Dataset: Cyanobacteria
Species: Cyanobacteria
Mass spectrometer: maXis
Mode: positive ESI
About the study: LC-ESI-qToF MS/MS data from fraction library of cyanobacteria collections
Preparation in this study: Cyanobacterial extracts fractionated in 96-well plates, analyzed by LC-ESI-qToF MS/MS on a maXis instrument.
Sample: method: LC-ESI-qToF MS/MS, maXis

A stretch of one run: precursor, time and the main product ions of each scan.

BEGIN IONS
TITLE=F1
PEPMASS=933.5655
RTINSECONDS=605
339.1358 999
340.1391 208
341.1448 34
413.2636 99
414.2674 47
428.2115 518
429.2139 168
543.2877 402
544.2910 144
545.3008 407
546.3090 162
END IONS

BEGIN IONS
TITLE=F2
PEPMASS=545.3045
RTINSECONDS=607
335.1638 30
339.1357 999
340.1414 207
341.1417 64
413.1895 102
414.1920 54
428.2115 501
429.2157 191
430.2223 40
543.4017 36
END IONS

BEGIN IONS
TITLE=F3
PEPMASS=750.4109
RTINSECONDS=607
217.0416 41
226.9481 47
237.1070 41
251.0902 41
263.0930 39
272.9509 43
273.2140 52
281.1019 43
359.2244 39
361.2173 39
381.1247 37
387.1975 37
401.1992 38
406.2693 47
413.2689 50
422.8891 39
442.4125 39
447.2517 40
463.9096 41
496.2843 39
499.9128 42
635.7735 45
655.3248 41
664.3981 39
693.3467 90
702.8553 43
709.3790 999
710.3838 517
711.3766 387
711.5158 35
712.3854 191
713.3853 89
714.3875 49
744.8688 41
747.4641 35
750.4055 54
END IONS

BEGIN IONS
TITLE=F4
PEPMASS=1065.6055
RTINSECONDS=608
127.0544 82
152.0466 92
158.9638 98
189.0098 80
221.1210 98
242.9289 94
278.8875 102
282.0435 91
308.9863 94
317.0096 82
339.1354 999
340.1388 411
341.1368 92
362.9326 91
388.8591 89
424.8967 92
428.2143 546
429.2086 199
430.9144 89
438.2124 80
454.1802 83
477.1092 92
483.0915 80
543.2877 383
544.2910 92
545.3008 645
546.3059 281
567.9078 80
679.4021 85
724.4539 100
761.4600 83
882.6907 87
921.6050 89
930.8894 83
967.7363 98
1039.7494 91
END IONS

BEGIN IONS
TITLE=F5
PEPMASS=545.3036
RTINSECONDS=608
105.0766 40
185.1264 45
198.0792 39
206.9110 45
228.1422 39
233.0891 37
254.0510 42
289.1636 37
291.1591 47
304.1300 37
314.2563 37
320.1751 46
322.8727 37
335.1592 39
337.1184 39
338.9836 49
339.1363 999
340.1396 369
341.1418 142
345.2453 51
347.1855 42
349.2056 43
359.8994 41
375.2202 39
381.3000 38
409.0869 37
413.1955 83
413.2755 79
414.1780 51
414.2780 46
427.2596 37
428.2125 380
429.2140 131
510.3572 37
541.8500 42
543.2817 79
END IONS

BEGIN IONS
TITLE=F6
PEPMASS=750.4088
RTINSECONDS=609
124.0379 55
200.9547 48
226.9487 157
237.1307 55
249.1082 57
251.0246 49
287.0964 67
289.2178 48
312.0448 53
357.1506 56
363.2254 48
365.2345 100
409.0265 48
411.1865 48
413.2677 123
431.2258 50
495.2044 49
522.3082 47
613.8791 64
632.5978 50
634.8734 54
655.3140 51
693.3467 76
694.3447 74
695.3430 79
696.3513 68
709.3792 999
710.3894 461
711.3820 504
712.3826 176
713.3924 175
732.4584 52
746.8402 49
747.5342 49
747.8528 102
750.4125 94
END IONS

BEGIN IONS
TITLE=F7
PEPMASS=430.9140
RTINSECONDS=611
96.1285 80
99.0775 69
109.0959 67
122.0576 82
158.9644 199
173.1134 73
191.1801 91
194.9960 97
210.0134 84
219.0956 73
225.1607 78
226.9518 999
227.9532 132
228.9539 160
237.9504 71
252.8777 63
279.2166 115
294.9248 73
294.9510 84
296.8680 108
297.1869 95
318.0769 73
320.8642 84
363.8657 84
363.9454 69
407.1762 102
409.2509 78
411.9929 78
413.3519 84
428.2250 67
428.3132 63
429.2358 140
429.2818 158
END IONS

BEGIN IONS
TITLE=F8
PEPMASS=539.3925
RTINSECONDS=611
105.0682 72
109.1333 93
158.9647 79
167.0640 86
195.0988 110
200.9442 118
209.0859 84
209.1146 82
226.0993 76
235.1312 84
240.1141 288
241.1189 77
249.1861 79
254.2851 96
264.9263 101
275.9641 74
303.1364 319
304.1407 105
305.1415 79
314.8166 81
318.1612 999
319.1674 223
320.1682 103
320.2277 88
336.9318 91
339.1337 467
368.1792 79
404.9146 84
422.2345 149
428.2081 256
438.2288 120
496.3008 86
536.5757 93
536.6225 86
537.3814 101
539.3922 239
END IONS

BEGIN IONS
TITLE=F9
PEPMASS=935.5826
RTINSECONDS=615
133.1071 42
158.9622 48
167.9294 46
184.1336 46
226.9518 85
230.1629 43
232.0325 44
242.9244 47
261.1406 43
282.1505 54
294.9339 42
320.8658 132
339.1360 999
339.2035 52
340.1373 461
362.9293 46
397.1637 43
413.2632 95
413.3310 43
428.2083 475
429.2146 112
429.3713 48
430.9176 69
444.2131 51
491.1948 43
497.2037 47
543.2855 135
545.3016 700
546.3034 290
547.3098 118
561.3257 43
566.8840 60
732.1442 45
931.5391 48
933.6035 54
935.5922 45
END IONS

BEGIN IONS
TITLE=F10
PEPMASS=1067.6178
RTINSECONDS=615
177.8611 37
180.8833 35
226.9541 57
243.0206 46
263.1704 36
288.9186 36
310.9201 40
329.9581 38
336.3873 50
337.0993 47
338.1414 43
339.0862 38
339.1358 999
340.1396 320
341.1345 74
342.1345 39
361.2059 36
363.9379 35
420.8873 35
422.2223 35
428.2100 275
429.2159 87
456.8327 59
543.2827 112
545.3032 659
546.3032 277
546.3726 36
547.3155 97
549.3250 35
567.2251 36
615.3478 36
969.2230 38
1000.7521 36
1065.6263 50
1065.6929 41
1067.6041 37
END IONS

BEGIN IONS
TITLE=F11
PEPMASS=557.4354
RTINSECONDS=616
226.9548 47
299.1971 32
327.6739 30
355.1102 999
356.1122 128
444.1831 675
445.1866 95
463.2754 32
557.4341 102
END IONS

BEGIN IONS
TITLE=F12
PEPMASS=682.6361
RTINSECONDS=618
127.1397 83
158.9639 182
221.1122 89
226.9516 741
230.1299 82
235.1341 93
238.1470 83
265.1469 100
282.1138 93
291.1580 114
293.1365 133
294.9404 157
298.8911 84
307.3724 95
379.2081 111
379.9342 87
391.2217 82
401.1197 89
412.2437 82
428.2080 130
430.9152 98
465.2094 98
480.2659 98
481.2571 84
496.4027 82
549.4285 98
551.3566 99
560.3552 84
612.4302 90
617.4132 102
666.3233 86
677.4373 125
679.4404 140
680.4009 213
680.4888 122
682.6349 999
END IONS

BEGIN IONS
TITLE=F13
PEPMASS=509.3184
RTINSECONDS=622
184.8904 124
194.1327 166
200.8695 137
203.1038 134
212.2427 156
222.1044 140
226.9678 166
235.1651 140
249.1511 176
254.2882 134
263.1639 150
272.0671 140
282.2574 163
282.3242 166
303.9487 131
306.8922 262
309.1610 214
337.1869 140
349.1600 128
349.2343 124
360.3251 134
367.2556 144
371.1610 156
373.1790 124
409.2664 137
413.2651 179
457.2855 128
464.1666 137
475.2417 137
501.2216 223
506.4074 153
506.5504 166
507.3150 128
507.3677 217
507.3885 179
509.3155 999
END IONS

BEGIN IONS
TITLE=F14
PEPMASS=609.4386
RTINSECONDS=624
169.0869 690
184.8826 476
200.9517 999
207.0568 571
207.0912 488
209.1236 583
214.1521 678
219.1343 488
223.1352 559
226.9552 939
249.0985 606
268.8584 583
289.1837 559
294.9549 500
301.2216 488
305.1787 488
306.1390 511
309.0987 488
311.0365 523
323.1228 511
326.8717 583
336.9301 547
339.1454 654
376.2228 654
385.1529 523
414.2708 500
492.3916 559
507.3403 523
508.3672 500
534.0338 547
537.4299 511
542.8951 488
545.2949 523
575.3976 619
591.4200 523
607.3344 535
END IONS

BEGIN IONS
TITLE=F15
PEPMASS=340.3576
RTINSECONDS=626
111.1153 84
125.1373 71
149.1383 108
173.1739 77
183.0972 114
184.0987 70
253.2837 53
263.1192 54
269.8696 50
272.9907 50
301.2285 58
325.2089 64
338.2041 105
338.2407 51
338.3403 188
338.4128 50
340.3589 999
END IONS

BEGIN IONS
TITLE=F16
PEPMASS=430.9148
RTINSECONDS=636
86.0347 98
158.9644 66
215.9560 107
219.9603 72
226.9536 999
227.9552 44
228.9125 84
228.9516 94
229.0799 56
241.1760 84
241.2007 91
253.8672 80
291.8909 77
294.9365 51
311.2862 72
319.8870 80
320.8630 80
320.9041 80
361.2411 61
362.9252 114
365.2233 70
374.2498 70
387.4062 70
428.3383 93
429.2036 77
429.3135 115
END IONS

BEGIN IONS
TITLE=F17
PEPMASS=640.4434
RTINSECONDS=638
153.0547 50
158.9651 47
175.9584 51
177.0900 50
185.1291 58
194.0556 63
210.0486 65
223.1359 56
283.2591 47
289.9052 46
301.2254 56
307.1882 54
311.9359 54
313.1637 60
315.2307 54
318.1523 50
366.9098 48
405.2241 53
407.2857 56
415.2844 60
419.2151 56
420.3404 47
439.4092 55
460.3003 50
483.3726 51
507.1512 63
540.6722 58
543.2665 56
574.4343 52
576.8884 48
595.4174 50
602.2886 60
603.3782 46
637.4527 51
638.4795 47
640.4424 999
END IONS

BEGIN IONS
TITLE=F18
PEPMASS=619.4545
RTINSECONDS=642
99.0795 38
138.0284 50
167.0692 34
211.0559 36
211.1282 34
226.9860 42
235.1348 39
264.1626 35
267.1173 35
268.1265 33
272.1396 33
277.1432 49
311.2222 42
347.2146 51
354.1870 34
365.1980 35
399.2567 33
401.2831 40
403.2419 33
405.2573 122
415.1967 39
419.2336 38
420.2458 44
461.3118 44
462.3334 36
476.3394 43
520.3636 38
530.3376 34
531.3638 67
532.3699 81
533.3712 48
583.4155 44
601.4428 44
616.4431 65
617.4240 89
619.4529 999
END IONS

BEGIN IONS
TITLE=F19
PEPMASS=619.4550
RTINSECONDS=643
139.0345 52
148.0854 37
165.0511 37
175.1355 42
181.0832 60
211.0599 40
223.1169 56
226.9486 81
272.0904 39
279.1171 38
291.1979 42
306.8982 38
321.1659 40
335.1841 52
398.9029 46
401.2366 43
403.2418 102
405.2625 65
419.2392 43
422.1858 40
441.2959 43
461.3193 54
462.3304 67
475.3326 78
476.3421 40
477.3094 60
479.3158 46
493.3634 42
531.3633 81
532.3752 52
553.3782 41
601.4384 100
616.4302 42
616.5732 53
617.4125 127
619.4536 999
END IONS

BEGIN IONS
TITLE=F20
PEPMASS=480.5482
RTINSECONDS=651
177.0898 83
181.0817 74
182.0497 87
227.9586 83
234.1199 83
235.1288 81
299.3146 74
329.2396 94
337.1874 94
359.8725 87
365.2209 53
365.2568 89
411.1134 94
412.2641 81
413.2587 83
434.9561 87
436.9717 77
441.1833 104
441.2937 634
442.2985 176
443.2924 77
447.0628 89
477.9359 104
478.3319 89
480.5497 999
END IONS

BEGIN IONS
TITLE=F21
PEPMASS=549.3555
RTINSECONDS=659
155.0648 68
207.0994 73
215.8062 65
226.9444 180
235.1316 278
242.9307 111
243.1348 67
279.1468 79
281.2354 65
298.3552 74
307.3060 68
326.2129 65
349.2047 88
353.1689 68
365.2069 505
366.2202 107
379.2328 74
383.2176 71
392.2574 76
393.2032 999
394.2057 209
395.2063 150
411.2086 365
412.2264 65
413.0236 80
422.2852 160
423.2869 154
441.3095 74
451.2807 85
479.4040 126
485.0967 79
493.2655 67
521.3572 70
547.3322 70
547.3840 113
549.3511 505
END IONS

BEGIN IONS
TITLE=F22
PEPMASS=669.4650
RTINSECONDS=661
141.1248 26
146.1201 56
158.9600 49
167.0669 29
186.1403 24
203.1014 25
216.9160 26
223.1309 26
226.9528 160
283.2603 37
301.2079 27
336.9283 26
357.2389 26
362.9244 84
373.1414 27
376.1998 27
418.2621 24
420.8259 24
430.9096 62
432.9118 43
438.3084 24
438.4959 28
498.9017 65
532.8757 32
541.3477 27
630.3972 25
640.4431 26
659.6990 27
665.5009 104
665.5826 28
666.4988 320
666.7272 24
666.9949 68
667.3961 28
667.4960 100
669.4659 999
END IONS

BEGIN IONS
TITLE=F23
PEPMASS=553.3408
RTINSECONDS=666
123.0424 40
193.0862 48
223.1349 44
226.2580 55
226.9200 39
233.2193 41
235.1301 50
241.0394 45
244.1761 55
283.1710 44
284.3040 43
284.9083 41
298.3065 40
331.2138 39
337.1872 42
357.1518 46
363.2209 39
394.2130 46
396.3156 59
438.2244 47
439.5210 39
441.2132 134
442.2104 93
442.4838 45
447.2813 40
458.3546 55
492.5523 43
497.2765 999
498.2802 449
500.2862 42
532.3284 44
550.6248 168
551.3052 41
551.3403 93
551.5809 44
551.6205 63
END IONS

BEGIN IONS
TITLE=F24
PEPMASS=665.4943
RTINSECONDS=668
158.9640 181
186.8794 58
190.0813 55
226.9498 269
255.1143 54
275.1551 58
283.3186 57
294.9374 58
311.0714 67
315.1278 54
323.1263 54
326.8860 61
353.2275 333
354.2328 59
355.1316 72
355.2216 62
362.9207 272
363.9307 80
365.2264 54
369.1693 52
381.2600 88
409.2493 115
410.2574 54
411.9207 58
459.1709 112
498.9082 120
503.3363 52
535.5107 58
549.2545 90
549.3196 73
563.4028 66
566.3683 52
567.4106 61
663.3478 57
663.4540 91
665.4932 999
END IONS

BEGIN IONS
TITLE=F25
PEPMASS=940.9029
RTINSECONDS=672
158.9640 69
217.0775 70
226.9526 270
243.9468 64
244.9331 57
251.0280 64
300.9771 59
340.2243 73
341.2014 61
362.9266 93
379.2596 75
419.8718 61
429.6780 64
430.9189 159
439.1511 57
441.2972 59
450.9264 64
457.2149 61
469.3296 68
494.5637 999
495.5697 242
496.5684 140
505.2636 61
537.0696 58
549.1550 58
566.8832 124
609.1949 62
622.8165 66
631.4628 59
702.8586 65
771.8488 65
772.8553 61
809.8388 65
846.5629 75
872.8478 98
909.7035 64
END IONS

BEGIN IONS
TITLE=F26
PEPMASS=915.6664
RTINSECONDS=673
183.0765 54
184.8850 48
200.9513 43
226.9529 120
231.1122 46
242.9244 47
280.1388 47
319.1745 51
333.1903 49
363.2510 50
367.1718 45
438.5009 71
439.1703 49
439.4985 84
466.5334 87
467.1942 50
467.3603 73
468.7180 53
469.3284 999
470.3279 216
471.3305 79
475.3025 51
491.2433 48
494.5580 105
506.3403 47
507.1511 61
520.5846 53
522.5980 54
633.4623 48
646.3489 50
659.3143 46
743.3704 44
843.6730 50
913.5940 99
913.6593 46
913.7020 55
END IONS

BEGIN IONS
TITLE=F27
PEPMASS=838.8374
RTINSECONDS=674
47.9276 78
151.0913 82
158.9631 113
161.0138 87
171.0774 93
226.9491 999
227.9546 84
252.8880 76
261.1281 75
277.1095 76
294.9367 75
303.2246 80
351.8019 82
360.2237 76
362.9286 118
365.0249 78
370.2177 87
371.1181 80
378.2712 98
381.2378 78
395.1877 87
425.2583 84
430.9099 262
493.2264 86
498.8972 258
499.8893 126
504.8332 87
566.8869 195
586.3420 80
591.3980 78
628.3250 84
634.8592 129
702.8694 431
703.1147 76
770.8463 89
836.5359 118
END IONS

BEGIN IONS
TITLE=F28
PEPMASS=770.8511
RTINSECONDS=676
136.1174 95
158.9633 267
165.0479 79
195.1065 110
219.1863 85
226.9492 999
227.9485 169
228.9501 185
235.1278 89
314.1451 79
362.9229 299
363.9226 118
379.9200 87
417.3242 75
423.2683 75
430.9090 523
431.9137 113
432.9208 87
449.2430 80
498.8981 771
501.4340 92
530.8535 87
565.2215 113
566.8845 382
566.9673 79
568.8903 121
631.8436 79
634.8750 384
652.2289 82
669.9574 77
720.8940 102
767.5262 97
767.5930 125
767.7216 95
768.5336 113
768.6382 89
END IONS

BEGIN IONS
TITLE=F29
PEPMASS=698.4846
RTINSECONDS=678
158.9608 303
207.0908 83
226.9502 999
231.1391 98
243.9427 83
258.1232 83
281.0384 93
288.9429 96
290.1450 77
311.2916 118
312.3780 93
330.2039 79
362.9288 83
364.3137 102
380.2005 87
399.2841 87
430.9154 366
477.7824 81
498.8896 110
499.8993 83
566.8887 368
569.3265 89
579.5569 83
633.4700 135
634.8636 125
635.4020 100
659.4777 89
663.4339 98
669.4753 98
676.8637 79
694.3973 91
695.4450 93
696.4019 79
696.5016 79
696.6415 177
698.4845 868
END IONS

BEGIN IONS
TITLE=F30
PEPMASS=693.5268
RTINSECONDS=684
158.9048 80
158.9598 190
162.1066 75
177.1614 90
179.0310 75
185.1344 78
218.9164 76
226.9493 215
249.1488 76
281.1390 80
294.9310 86
295.8647 72
311.3017 81
349.2016 78
352.9003 93
380.2439 109
381.1719 94
381.2600 150
389.2291 94
418.2782 73
420.8830 75
422.8734 72
430.9097 101
464.3220 72
464.5235 73
484.3396 73
497.9179 78
572.3515 83
621.4725 101
622.4830 242
643.5151 86
690.7791 101
691.4672 343
691.5114 382
691.7950 112
693.5248 999
END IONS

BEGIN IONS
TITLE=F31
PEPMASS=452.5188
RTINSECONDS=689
124.0819 521
168.0360 457
176.0010 425
179.0292 468
183.1402 521
187.0812 946
189.0287 393
195.1271 393
209.1859 414
227.0039 999
228.0111 425
239.2106 383
250.9403 457
259.0858 457
269.9286 489
271.0383 425
330.4041 786
385.2688 797
386.2627 404
387.0885 425
391.0810 404
395.7549 404
407.8705 468
409.1295 372
415.1172 383
432.3857 372
434.3762 436
449.4050 404
449.4653 446
450.3083 457
450.3777 414
450.4794 340
END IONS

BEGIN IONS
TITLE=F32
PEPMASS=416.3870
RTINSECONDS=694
144.9094 648
159.0026 858
232.2607 999
318.2913 701
322.3448 683
344.0225 683
345.3157 736
381.9814 771
387.2820 701
413.3952 613
413.4539 964
414.3447 823
414.3911 578
414.4346 508
END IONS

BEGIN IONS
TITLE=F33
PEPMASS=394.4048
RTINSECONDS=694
95.1063 684
121.1298 754
137.9981 649
150.0988 824
159.0001 649
163.1475 754
167.0756 719
184.2207 999
199.2312 719
212.2484 509
226.2700 666
261.2029 649
306.7899 684
317.8582 789
351.1764 649
END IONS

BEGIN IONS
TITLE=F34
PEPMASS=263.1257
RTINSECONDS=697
100.9606 56
129.9924 41
141.1228 36
161.1028 41
187.0950 49
192.8990 50
196.9861 37
202.8100 35
215.8189 36
242.8811 58
243.0569 48
252.8698 91
261.1324 999
261.1869 50
263.1282 639
END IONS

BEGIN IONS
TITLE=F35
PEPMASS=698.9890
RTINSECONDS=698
130.8559 49
158.9647 183
167.0674 62
181.1172 58
198.9601 63
226.9526 999
250.8896 58
283.1288 64
293.9861 52
294.9387 101
306.9030 68
311.3044 54
322.8950 49
337.2472 54
358.1620 63
362.9276 88
366.1829 69
379.2408 48
384.2603 55
403.2486 55
430.9167 224
431.9379 68
481.3152 60
493.2812 49
498.9002 195
566.8900 192
609.4266 52
631.4789 48
632.9697 53
662.0388 66
689.9925 54
694.8834 52
695.4710 68
695.5462 78
696.5281 64
698.9921 472
END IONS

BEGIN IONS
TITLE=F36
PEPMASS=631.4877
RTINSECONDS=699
126.1080 92
151.0711 82
158.9650 247
173.1588 88
192.0653 90
217.1189 88
226.9518 975
227.9564 86
248.8576 80
255.3219 96
277.1370 82
278.9853 80
294.9396 115
305.2076 84
313.2652 94
325.2414 96
340.3496 76
348.2551 82
361.2217 76
362.9272 999
363.9254 161
377.2089 173
430.9145 499
431.9105 139
470.2727 78
477.2774 90
498.6657 86
498.8213 78
498.9061 197
514.2726 92
536.5745 92
562.4559 84
628.4669 82
628.6165 86
629.4570 125
629.5815 94
END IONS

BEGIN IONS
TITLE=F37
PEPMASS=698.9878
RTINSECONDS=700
107.9745 154
158.9683 212
159.9691 105
200.9575 103
223.0896 93
226.9505 999
227.9520 305
269.1478 103
274.1429 95
279.1075 100
294.9281 93
295.1499 105
311.2903 142
319.0224 95
353.2556 98
362.9248 687
363.2898 107
414.3075 98
425.2672 133
430.9168 745
431.8954 109
469.2622 105
496.9284 100
498.8986 240
507.1433 98
527.3502 93
556.3686 98
558.8780 98
566.8860 540
568.4023 95
582.7245 128
695.5342 293
696.0465 112
696.6483 119
697.4175 105
698.9871 706
END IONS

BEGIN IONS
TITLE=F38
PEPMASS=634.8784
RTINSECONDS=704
74.9274 115
105.0697 142
139.1404 125
158.9632 797
160.9674 127
205.1215 105
226.9513 942
294.9308 167
311.2862 107
313.2681 112
325.2283 309
328.1266 135
354.3388 110
362.9233 999
368.3189 117
371.2769 125
379.0357 115
430.9131 819
431.9202 122
439.1559 112
492.5475 157
498.9057 184
510.5605 115
519.3708 125
522.3273 112
544.3997 115
566.8880 162
567.8737 115
569.4238 122
598.3934 120
599.3772 115
617.4200 150
618.3648 112
620.6680 107
632.4367 164
632.4883 157
END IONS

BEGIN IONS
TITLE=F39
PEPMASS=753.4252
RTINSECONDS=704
158.9597 80
159.9692 82
175.0319 87
226.9525 94
228.9559 85
247.0065 85
251.0985 82
259.1078 78
265.1940 89
277.1973 82
293.1752 87
352.8383 80
383.1535 85
495.2497 87
539.3643 84
576.3444 78
586.3627 89
604.5867 77
623.4573 84
682.4274 82
685.4290 999
686.4327 734
687.4384 208
705.8571 78
709.3810 201
710.3766 139
711.3685 367
712.3773 89
712.4601 87
734.5714 77
749.4991 118
749.5935 128
750.4844 102
750.5187 94
751.5114 100
753.4231 171
END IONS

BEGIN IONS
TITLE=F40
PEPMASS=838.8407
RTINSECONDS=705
153.0511 56
158.9626 163
173.0774 100
173.1362 61
175.1189 50
226.9488 999
227.9510 183
227.9783 67
239.0280 55
242.9235 54
250.9692 50
265.9659 63
267.9688 49
294.9408 73
301.1730 62
309.8179 52
337.1453 52
360.9925 57
362.9233 139
397.1936 60
430.9108 140
441.9836 54
478.8472 52
498.8960 171
524.8181 52
537.3558 56
544.9012 60
566.8909 201
634.8755 188
698.0804 66
702.8578 191
703.8715 89
704.8688 90
770.8456 96
835.5999 65
836.5752 118
END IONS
